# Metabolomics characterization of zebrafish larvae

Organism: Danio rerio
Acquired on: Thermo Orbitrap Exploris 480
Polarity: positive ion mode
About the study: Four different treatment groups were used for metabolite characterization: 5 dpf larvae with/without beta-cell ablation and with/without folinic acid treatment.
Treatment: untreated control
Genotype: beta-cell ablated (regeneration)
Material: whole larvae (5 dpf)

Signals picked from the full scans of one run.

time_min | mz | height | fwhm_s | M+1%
2.24 | 574.314 | 2.1e5 | 6 | -
2.24 | 863.637 | 2.0e5 | 3 | 48
2.24 | 610.432 | 2.0e5 | 6 | -
2.24 | 209.096 | 2.0e5 | 3 | -
2.24 | 332.331 | 2.0e5 | 4 | -
2.24 | 299.162 | 1.9e5 | 5 | -
2.24 | 596.416 | 1.9e5 | 5 | -
2.24 | 597.488 | 1.8e5 | 6 | 56
2.24 | 344.152 | 1.8e5 | 3 | -
2.24 | 720.526 | 1.8e5 | 3 | -
2.24 | 473.338 | 1.7e5 | 3 | -
2.24 | 676.499 | 1.6e5 | 3 | -
2.24 | 538.244 | 1.6e5 | 3 | -
2.24 | 440.211 | 1.6e5 | 2 | -
2.24 | 621.400 | 1.6e5 | 4 | -
2.24 | 193.101 | 1.6e5 | 5 | -
2.24 | 324.183 | 1.5e5 | 10 | -
2.24 | 335.220 | 1.5e5 | 6 | -
2.24 | 764.606 | 1.5e5 | 6 | -
2.24 | 623.504 | 1.5e5 | 7 | -
2.24 | 444.297 | 1.4e5 | 5 | -
2.24 | 458.311 | 1.4e5 | 5 | -
2.24 | 272.222 | 1.4e5 | 12 | -
2.24 | 372.147 | 1.4e5 | 6 | -
2.24 | 87.736 | 1.4e5 | 10 | -
2.24 | 640.442 | 1.3e5 | 4 | -
2.24 | 275.164 | 1.3e5 | 5 | -
2.24 | 397.310 | 1.3e5 | 3 | -
2.24 | 350.163 | 1.3e5 | 2 | -
2.24 | 571.270 | 1.3e5 | 6 | -
2.24 | 296.153 | 1.3e5 | 3 | -
2.24 | 310.200 | 1.2e5 | 8 | -
2.24 | 344.280 | 1.2e5 | 6 | -
2.24 | 358.295 | 1.2e5 | 7 | -
2.24 | 247.168 | 1.2e5 | 7 | -
2.24 | 323.222 | 1.2e5 | 9 | -
2.24 | 663.454 | 1.2e5 | 9 | -
2.24 | 314.132 | 1.2e5 | 5 | -
2.24 | 823.597 | 1.2e5 | 8 | -
2.24 | 299.222 | 1.1e5 | 10 | -
2.24 | 305.248 | 1.1e5 | 7 | -
2.24 | 323.258 | 1.1e5 | 11 | -
2.24 | 370.259 | 1.0e5 | 9 | -
2.24 | 565.360 | 1.0e5 | 5 | -
2.24 | 258.079 | 1.0e5 | 3 | -
2.24 | 622.405 | 1.0e5 | 5 | -
2.24 | 308.153 | 1.0e5 | 5 | -
2.24 | 853.608 | 1.0e5 | 3 | -
2.24 | 394.226 | 1.0e5 | 5 | -
2.24 | 838.632 | 9.8e4 | 3 | -
2.24 | 680.481 | 9.6e4 | 6 | -
2.24 | 392.210 | 9.5e4 | 2 | -
2.24 | 307.227 | 9.0e4 | 7 | -
2.24 | 408.241 | 8.7e4 | 3 | -
2.24 | 358.259 | 8.4e4 | 8 | -
2.24 | 260.222 | 8.2e4 | 4 | -
2.24 | 773.495 | 7.9e4 | 3 | -
2.24 | 327.008 | 7.8e4 | 3 | -
2.25 | 506.192 | 6.5e5 | 7 | 32
2.25 | 497.294 | 5.7e5 | 7 | 30
2.25 | 475.340 | 4.7e5 | 7 | 35
2.25 | 311.222 | 3.0e5 | 18 | -
2.25 | 453.357 | 2.8e5 | 6 | 29
2.25 | 751.510 | 2.8e5 | 6 | 44
2.25 | 293.175 | 2.6e5 | 12 | -
2.25 | 265.180 | 2.0e5 | 14 | -
2.25 | 317.211 | 1.9e5 | 11 | -
2.25 | 300.217 | 1.7e5 | 10 | -
2.25 | 484.400 | 1.4e5 | 6 | -
2.25 | 381.315 | 1.3e5 | 6 | -
2.25 | 452.373 | 1.1e5 | 5 | -
2.25 | 342.155 | 1.1e5 | 9 | -
2.25 | 532.331 | 8.5e4 | 7 | -
2.25 | 250.119 | 7.9e4 | 5 | -
2.26 | 452.322 | 1.3e5 | 7 | -
2.27 | 342.227 | 3.9e5 | 7 | 25
2.27 | 564.356 | 2.6e5 | 6 | -
2.27 | 369.183 | 9.4e4 | 5 | -
2.27 | 392.254 | 9.3e4 | 4 | -
2.28 | 436.350 | 2.2e5 | 6 | -
2.28 | 232.170 | 9.9e4 | 5 | -
2.28 | 236.128 | 9.3e4 | 4 | -
2.28 | 431.068 | 7.9e4 | 5 | -
2.29 | 555.297 | 5.8e5 | 7 | 32
2.29 | 472.390 | 4.3e5 | 6 | -
2.29 | 390.195 | 2.8e5 | 6 | -
2.29 | 389.112 | 2.5e5 | 7 | 34
2.29 | 302.160 | 2.0e5 | 9 | -
2.29 | 274.084 | 1.9e5 | 5 | -
2.29 | 427.353 | 1.7e5 | 5 | -
2.29 | 237.112 | 1.6e5 | 8 | -
2.29 | 328.248 | 1.4e5 | 8 | -
2.29 | 201.033 | 1.4e5 | 5 | -
2.29 | 223.112 | 1.3e5 | 9 | -
2.29 | 298.201 | 9.7e4 | 9 | -
2.29 | 314.232 | 8.0e4 | 5 | -
2.30 | 297.243 | 4.7e5 | 8 | 15
2.30 | 415.212 | 4.0e5 | 5 | 33
2.30 | 271.190 | 3.8e5 | 9 | -
2.30 | 294.206 | 3.8e5 | 7 | 19
2.30 | 241.180 | 3.3e5 | 6 | -
2.30 | 313.201 | 3.3e5 | 8 | -
2.30 | 344.243 | 3.2e5 | 13 | -
2.30 | 283.190 | 2.9e5 | 12 | -
2.30 | 372.128 | 2.7e5 | 9 | -
2.30 | 269.086 | 2.5e5 | 7 | -
2.30 | 432.237 | 2.4e5 | 5 | -
2.30 | 251.164 | 2.4e5 | 12 | -
2.30 | 239.082 | 2.2e5 | 5 | -
2.30 | 257.057 | 2.1e5 | 4 | -
2.30 | 209.117 | 2.0e5 | 14 | -
2.30 | 221.117 | 2.0e5 | 12 | -
2.30 | 345.185 | 2.0e5 | 9 | -
2.30 | 279.195 | 1.9e5 | 13 | -
2.30 | 337.198 | 1.8e5 | 7 | -
2.30 | 358.222 | 1.8e5 | 12 | -
2.30 | 307.190 | 1.8e5 | 12 | -
2.30 | 222.103 | 1.7e5 | 4 | -
2.30 | 323.185 | 1.6e5 | 9 | -
2.30 | 366.249 | 1.5e5 | 7 | -
2.30 | 417.350 | 1.5e5 | 7 | -
2.30 | 286.201 | 1.5e5 | 9 | -
2.30 | 297.206 | 1.5e5 | 12 | -
2.30 | 321.243 | 1.4e5 | 8 | -
2.30 | 159.117 | 1.3e5 | 13 | -
2.30 | 314.196 | 1.3e5 | 13 | -
2.30 | 330.228 | 1.2e5 | 14 | -
2.30 | 346.259 | 1.2e5 | 18 | -
2.30 | 286.238 | 1.2e5 | 14 | -
2.30 | 294.137 | 1.1e5 | 6 | -
2.30 | 415.321 | 1.1e5 | 4 | -
2.30 | 253.216 | 1.1e5 | 6 | -
2.30 | 301.118 | 1.1e5 | 3 | -
2.30 | 232.137 | 1.1e5 | 7 | -
2.30 | 239.201 | 1.0e5 | 11 | -
2.30 | 301.216 | 1.0e5 | 4 | -
2.30 | 316.248 | 1.0e5 | 7 | -
2.30 | 270.106 | 9.8e4 | 7 | -
2.30 | 319.227 | 9.3e4 | 7 | -
2.30 | 296.194 | 9.2e4 | 14 | -
2.30 | 337.237 | 9.0e4 | 9 | -
2.30 | 473.267 | 8.7e4 | 5 | -
2.30 | 357.049 | 8.5e4 | 3 | -
2.31 | 250.180 | 3.8e5 | 5 | -
2.31 | 288.217 | 3.6e5 | 6 | -
2.31 | 253.180 | 3.5e5 | 10 | -
2.31 | 299.185 | 2.8e5 | 9 | -
2.31 | 258.170 | 2.7e5 | 12 | -
2.31 | 334.053 | 2.2e5 | 7 | -
2.31 | 249.185 | 1.9e5 | 12 | -
2.31 | 255.195 | 1.7e5 | 14 | -
2.31 | 270.170 | 1.4e5 | 7 | -
2.31 | 208.169 | 1.4e5 | 6 | -
2.31 | 256.154 | 1.3e5 | 9 | -
2.31 | 317.026 | 1.3e5 | 5 | -
2.31 | 258.206 | 1.1e5 | 7 | -
2.31 | 326.232 | 1.1e5 | 7 | -
2.31 | 291.159 | 8.9e4 | 3 | -
2.31 | 233.154 | 8.5e4 | 10 | -
2.31 | 343.169 | 7.7e4 | 4 | -
2.33 | 166.086 | 5.5e5 | 7 | -
2.33 | 339.253 | 2.3e5 | 10 | -
2.33 | 302.150 | 2.3e5 | 5 | -
2.33 | 187.126 | 2.2e5 | 9 | -
2.33 | 320.243 | 2.1e5 | 7 | -
2.33 | 510.249 | 1.7e5 | 7 | -
2.33 | 165.078 | 1.3e5 | 6 | -
2.33 | 283.227 | 1.1e5 | 9 | -
2.33 | 181.073 | 1.0e5 | 4 | -
2.33 | 321.206 | 7.8e4 | 13 | -
2.34 | 775.652 | 6.3e5 | 10 | -
2.34 | 272.186 | 5.2e5 | 6 | -
2.34 | 271.101 | 4.3e5 | 6 | -
2.34 | 302.233 | 3.7e5 | 10 | -
2.34 | 432.253 | 3.2e5 | 5 | -
2.34 | 269.175 | 2.5e5 | 18 | -
2.34 | 316.212 | 2.5e5 | 14 | -
2.34 | 327.134 | 1.9e5 | 7 | -
2.34 | 332.279 | 1.9e5 | 7 | -
2.34 | 418.235 | 1.8e5 | 5 | -
2.34 | 300.180 | 1.8e5 | 10 | -
2.34 | 158.154 | 1.7e5 | 7 | -
2.34 | 330.191 | 1.6e5 | 9 | -
2.34 | 303.217 | 1.6e5 | 7 | -
2.34 | 309.170 | 1.3e5 | 18 | -
2.34 | 332.171 | 1.2e5 | 7 | -
2.34 | 315.253 | 1.2e5 | 10 | -
2.34 | 773.646 | 1.1e5 | 14 | -
2.34 | 343.212 | 1.1e5 | 7 | -
2.34 | 221.190 | 1.1e5 | 9 | -
2.34 | 280.248 | 9.0e4 | 5 | -
2.34 | 284.185 | 8.8e4 | 5 | -
2.35 | 279.232 | 7.8e5 | 7 | 15
2.35 | 294.227 | 7.4e5 | 6 | -
2.35 | 854.496 | 7.0e5 | 7 | 57
2.35 | 294.243 | 6.6e5 | 8 | -
2.35 | 82.053 | 5.6e5 | 79 | -
2.35 | 211.169 | 5.4e5 | 7 | -
2.35 | 270.243 | 5.0e5 | 7 | 22
2.35 | 242.211 | 4.8e5 | 6 | -
